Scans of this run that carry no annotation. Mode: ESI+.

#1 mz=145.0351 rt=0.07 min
| m/z | rel. int. |
|---|---|
| 84.9597 | 10 |
| 97.0075 | 9 |
| 121.9660 | 14 |
| 122.0191 | 100 |

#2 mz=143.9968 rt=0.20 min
| m/z | rel. int. |
|---|---|
| 84.9597 | 100 |
| 97.0076 | 12 |
| 102.9482 | 2 |
| 102.9701 | 18 |
| 120.0235 | 26 |
| 120.9807 | 4 |
| 121.9663 | 10 |
| 122.0192 | 66 |

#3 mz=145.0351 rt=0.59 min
| m/z | rel. int. |
|---|---|
| 78.9970 | 2 |
| 84.9597 | 11 |
| 97.0074 | 8 |
| 104.0087 | 2 |
| 121.9660 | 11 |
| 122.0191 | 100 |

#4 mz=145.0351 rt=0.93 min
| m/z | rel. int. |
|---|---|
| 84.9597 | 11 |
| 97.0075 | 6 |
| 121.9660 | 11 |
| 122.0191 | 100 |

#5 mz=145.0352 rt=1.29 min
| m/z | rel. int. |
|---|---|
| 84.9596 | 10 |
| 97.0075 | 9 |
| 102.9703 | 3 |
| 104.0084 | 3 |
| 121.9661 | 10 |
| 122.0191 | 100 |

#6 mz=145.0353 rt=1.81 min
| m/z | rel. int. |
|---|---|
| 84.9598 | 12 |
| 97.0075 | 9 |
| 121.9662 | 11 |
| 122.0192 | 100 |

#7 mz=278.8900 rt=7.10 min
| m/z | rel. int. |
|---|---|
| 64.9780 | 27 |
| 80.9480 | 100 |
| 86.9556 | 6 |
| 90.9769 | 23 |

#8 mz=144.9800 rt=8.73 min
| m/z | rel. int. |
|---|---|
| 62.9294 | 20 |
| 103.9555 | 13 |
| 121.9660 | 100 |
| 144.9820 | 4 |

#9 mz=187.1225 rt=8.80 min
| m/z | rel. int. |
|---|---|
| 88.0216 | 26 |
| 90.9490 | 2 |
| 122.9645 | 19 |
| 154.9544 | 4 |
| 187.1227 | 100 |

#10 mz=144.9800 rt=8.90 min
| m/z | rel. int. |
|---|---|
| 62.9294 | 20 |
| 103.9555 | 13 |
| 121.9660 | 100 |
| 144.9820 | 3 |

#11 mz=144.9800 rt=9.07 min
| m/z | rel. int. |
|---|---|
| 62.9294 | 20 |
| 103.9555 | 14 |
| 121.9661 | 100 |
| 144.9820 | 3 |

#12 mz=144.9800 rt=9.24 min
| m/z | rel. int. |
|---|---|
| 62.9294 | 20 |
| 103.9555 | 12 |
| 121.9661 | 100 |
| 144.9821 | 4 |

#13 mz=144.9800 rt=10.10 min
| m/z | rel. int. |
|---|---|
| 62.9295 | 15 |
| 103.9556 | 11 |
| 121.9661 | 100 |
| 144.9819 | 4 |

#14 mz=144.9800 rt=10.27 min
| m/z | rel. int. |
|---|---|
| 62.9294 | 18 |
| 103.9556 | 15 |
| 121.9661 | 100 |
| 144.9820 | 4 |

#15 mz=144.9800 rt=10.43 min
| m/z | rel. int. |
|---|---|
| 62.9294 | 20 |
| 103.9554 | 14 |
| 121.9660 | 100 |
| 144.9819 | 4 |

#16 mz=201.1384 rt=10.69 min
| m/z | rel. int. |
|---|---|
| 186.1151 | 2 |
| 201.1382 | 100 |

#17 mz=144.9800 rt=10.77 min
| m/z | rel. int. |
|---|---|
| 62.9294 | 16 |
| 103.9555 | 13 |
| 121.9660 | 100 |
| 144.9821 | 3 |

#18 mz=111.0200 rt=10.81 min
| m/z | rel. int. |
|---|---|
| 59.0054 | 19 |
| 70.0654 | 100 |

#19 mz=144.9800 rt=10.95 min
| m/z | rel. int. |
|---|---|
| 62.9294 | 20 |
| 103.9554 | 12 |
| 121.9660 | 100 |
| 144.9820 | 4 |

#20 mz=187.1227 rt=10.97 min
| m/z | rel. int. |
|---|---|
| 73.8779 | 2 |
| 122.9640 | 5 |
| 187.1224 | 100 |

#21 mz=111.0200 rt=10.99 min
| m/z | rel. int. |
|---|---|
| 63.9485 | 33 |
| 69.0450 | 44 |
| 70.0653 | 100 |

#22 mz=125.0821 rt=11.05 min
| m/z | rel. int. |
|---|---|
| 83.0603 | 5 |
| 84.0558 | 5 |
| 95.9852 | 3 |
| 107.0600 | 3 |
| 125.0820 | 100 |

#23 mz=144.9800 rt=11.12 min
| m/z | rel. int. |
|---|---|
| 62.9295 | 18 |
| 103.9555 | 12 |
| 121.9661 | 100 |
| 144.9821 | 3 |

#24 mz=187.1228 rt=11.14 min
| m/z | rel. int. |
|---|---|
| 60.9446 | 3 |
| 180.1397 | 3 |
| 187.1229 | 100 |

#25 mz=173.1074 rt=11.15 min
| m/z | rel. int. |
|---|---|
| 132.0800 | 1 |
| 173.1070 | 100 |

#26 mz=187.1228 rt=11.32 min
| m/z | rel. int. |
|---|---|
| 118.0209 | 3 |
| 123.9643 | 3 |
| 187.1226 | 100 |

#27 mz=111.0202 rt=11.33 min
| m/z | rel. int. |
|---|---|
| 56.9329 | 25 |
| 56.9660 | 28 |
| 70.0654 | 100 |
| 77.0620 | 27 |

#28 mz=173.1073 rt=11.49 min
| m/z | rel. int. |
|---|---|
| 118.0394 | 1 |
| 173.1069 | 100 |

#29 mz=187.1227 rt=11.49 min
| m/z | rel. int. |
|---|---|
| 58.0603 | 2 |
| 88.0218 | 3 |
| 103.9034 | 3 |
| 187.1223 | 100 |

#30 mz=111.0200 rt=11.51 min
| m/z | rel. int. |
|---|---|
| 69.9218 | 18 |
| 70.0652 | 100 |
| 105.0181 | 16 |

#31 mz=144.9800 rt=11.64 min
| m/z | rel. int. |
|---|---|
| 62.9294 | 19 |
| 103.9554 | 13 |
| 121.9660 | 100 |
| 144.9820 | 3 |

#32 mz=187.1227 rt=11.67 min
| m/z | rel. int. |
|---|---|
| 100.0762 | 2 |
| 123.9641 | 4 |
| 187.1225 | 100 |

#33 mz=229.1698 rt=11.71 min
| m/z | rel. int. |
|---|---|
| 54.9206 | 5 |
| 78.9452 | 5 |
| 148.0871 | 10 |
| 211.1249 | 7 |
| 229.1693 | 100 |

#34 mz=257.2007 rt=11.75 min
| m/z | rel. int. |
|---|---|
| 54.0524 | 4 |
| 80.9479 | 8 |
| 87.9766 | 5 |
| 93.0755 | 4 |
| 183.8930 | 6 |
| 221.1403 | 5 |
| 257.2008 | 100 |

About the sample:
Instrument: Q Exactive
Sample: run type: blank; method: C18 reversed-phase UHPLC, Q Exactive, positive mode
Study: SEED - Rat Cecum
MassIVE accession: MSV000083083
